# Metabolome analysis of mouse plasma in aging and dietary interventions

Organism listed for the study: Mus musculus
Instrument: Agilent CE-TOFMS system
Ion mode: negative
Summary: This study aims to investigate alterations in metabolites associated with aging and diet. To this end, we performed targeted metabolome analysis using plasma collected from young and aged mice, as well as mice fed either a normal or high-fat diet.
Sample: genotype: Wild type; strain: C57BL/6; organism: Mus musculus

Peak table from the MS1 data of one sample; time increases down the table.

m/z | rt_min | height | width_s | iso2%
118.065 | 12.94 | 2.0e3 | 5 | -
123.993 | 12.94 | 2.0e3 | 4 | -
118.888 | 12.94 | 1.7e3 | 4 | -
120.881 | 12.95 | 2.8e3 | 5 | -
73.029 | 12.95 | 1.3e3 | 23 | -
121.176 | 12.97 | 2.5e3 | 7 | -
106.025 | 12.97 | 1.9e3 | 8 | -
121.573 | 12.97 | 1.8e3 | 11 | -
92.324 | 12.98 | 2.6e3 | 9 | -
118.438 | 12.98 | 2.2e3 | 4 | -
61.440 | 12.99 | 2.0e3 | 8 | -
77.022 | 12.99 | 1.9e3 | 13 | -
119.968 | 13.00 | 7.4e3 | 6 | -
60.817 | 13.01 | 3.0e3 | 9 | -
118.217 | 13.01 | 2.1e3 | 5 | -
92.447 | 13.01 | 2.0e3 | 7 | -
118.565 | 13.01 | 1.9e3 | 7 | -
124.040 | 13.01 | 1.9e3 | 7 | -
194.988 | 13.02 | 1.8e3 | 45 | -
187.100 | 13.02 | 1.5e3 | 3 | -
120.173 | 13.03 | 7.9e3 | 6 | -
58.834 | 13.03 | 4.3e3 | 4 | -
92.195 | 13.03 | 3.8e3 | 3 | -
92.245 | 13.03 | 3.2e3 | 3 | -
118.933 | 13.03 | 2.0e3 | 8 | -
58.981 | 13.04 | 4.1e3 | 4 | -
61.943 | 13.04 | 1.5e3 | 7 | -
58.883 | 13.05 | 4.5e3 | 4 | -
120.971 | 13.05 | 2.6e3 | 5 | -
60.949 | 13.07 | 2.5e3 | 4 | -
121.496 | 13.07 | 1.9e3 | 7 | -
91.035 | 13.07 | 1.9e3 | 7 | -
58.704 | 13.08 | 4.1e3 | 5 | -
120.997 | 13.08 | 2.5e3 | 4 | -
124.035 | 13.08 | 1.8e3 | 11 | -
94.992 | 13.08 | 1.5e3 | 22 | -
120.926 | 13.10 | 2.7e3 | 12 | -
118.444 | 13.10 | 1.9e3 | 6 | -
121.791 | 13.10 | 1.5e3 | 5 | -
696.032 | 13.12 | 1.4e3 | 23 | -
60.184 | 13.13 | 7.1e3 | 19 | -
60.568 | 13.13 | 4.0e3 | 8 | -
118.084 | 13.13 | 2.0e3 | 5 | -
666.024 | 13.13 | 1.6e3 | 109 | -
60.763 | 13.14 | 3.2e3 | 5 | -
61.299 | 13.14 | 2.1e3 | 10 | -
61.518 | 13.14 | 1.8e3 | 6 | -
155.004 | 13.14 | 1.6e3 | 61 | -
61.678 | 13.14 | 1.6e3 | 5 | -
120.587 | 13.15 | 3.9e3 | 5 | -
120.855 | 13.15 | 3.1e3 | 5 | -
103.010 | 13.15 | 2.0e3 | 4 | -
61.774 | 13.15 | 1.5e3 | 9 | -
60.681 | 13.18 | 3.3e3 | 6 | -
118.362 | 13.18 | 2.1e3 | 7 | -
61.390 | 13.18 | 2.0e3 | 4 | -
91.004 | 13.20 | 4.5e3 | 110 | -
58.972 | 13.20 | 4.3e3 | 5 | -
123.992 | 13.20 | 2.0e3 | 21 | -
94.991 | 13.20 | 1.6e3 | 28 | -
92.543 | 13.20 | 1.5e3 | 4 | -
58.563 | 13.21 | 3.1e3 | 8 | -
682.025 | 13.21 | 1.9e3 | 55 | -
75.980 | 13.21 | 1.9e3 | 37 | -
61.600 | 13.21 | 1.7e3 | 5 | -
106.025 | 13.21 | 1.7e3 | 8 | -
60.261 | 13.22 | 5.9e3 | 5 | -
121.785 | 13.22 | 1.6e3 | 5 | -
60.310 | 13.23 | 5.6e3 | 7 | -
118.476 | 13.23 | 2.1e3 | 3 | -
118.907 | 13.23 | 1.7e3 | 7 | -
120.996 | 13.24 | 2.4e3 | 5 | -
121.823 | 13.24 | 1.5e3 | 5 | -
61.838 | 13.24 | 1.4e3 | 7 | -
61.381 | 13.25 | 1.9e3 | 6 | -
61.363 | 13.27 | 2.0e3 | 5 | -
106.021 | 13.28 | 1.8e3 | 27 | -
118.964 | 13.29 | 1.8e3 | 7 | -
60.899 | 13.31 | 2.7e3 | 5 | -
60.863 | 13.31 | 2.6e3 | 5 | -
60.184 | 13.32 | 7.1e3 | 16 | -
150.048 | 13.32 | 1.4e3 | 21 | -
60.845 | 13.33 | 2.8e3 | 5 | -
121.669 | 13.35 | 1.6e3 | 7 | -
60.568 | 13.38 | 3.9e3 | 7 | -
124.035 | 13.38 | 1.9e3 | 10 | -
120.421 | 13.42 | 4.5e3 | 5 | -
120.715 | 13.42 | 3.3e3 | 5 | -
61.947 | 13.42 | 1.4e3 | 5 | -
92.369 | 13.43 | 2.3e3 | 7 | -
118.552 | 13.43 | 2.0e3 | 4 | -
92.452 | 13.43 | 1.9e3 | 3 | -
92.559 | 13.43 | 1.5e3 | 5 | -
92.302 | 13.44 | 2.7e3 | 5 | -
118.634 | 13.44 | 1.9e3 | 5 | -
61.710 | 13.44 | 1.8e3 | 9 | -
58.776 | 13.46 | 4.4e3 | 6 | -
60.591 | 13.46 | 3.5e3 | 9 | -
120.172 | 13.47 | 7.8e3 | 4 | -
118.198 | 13.47 | 2.3e3 | 6 | -
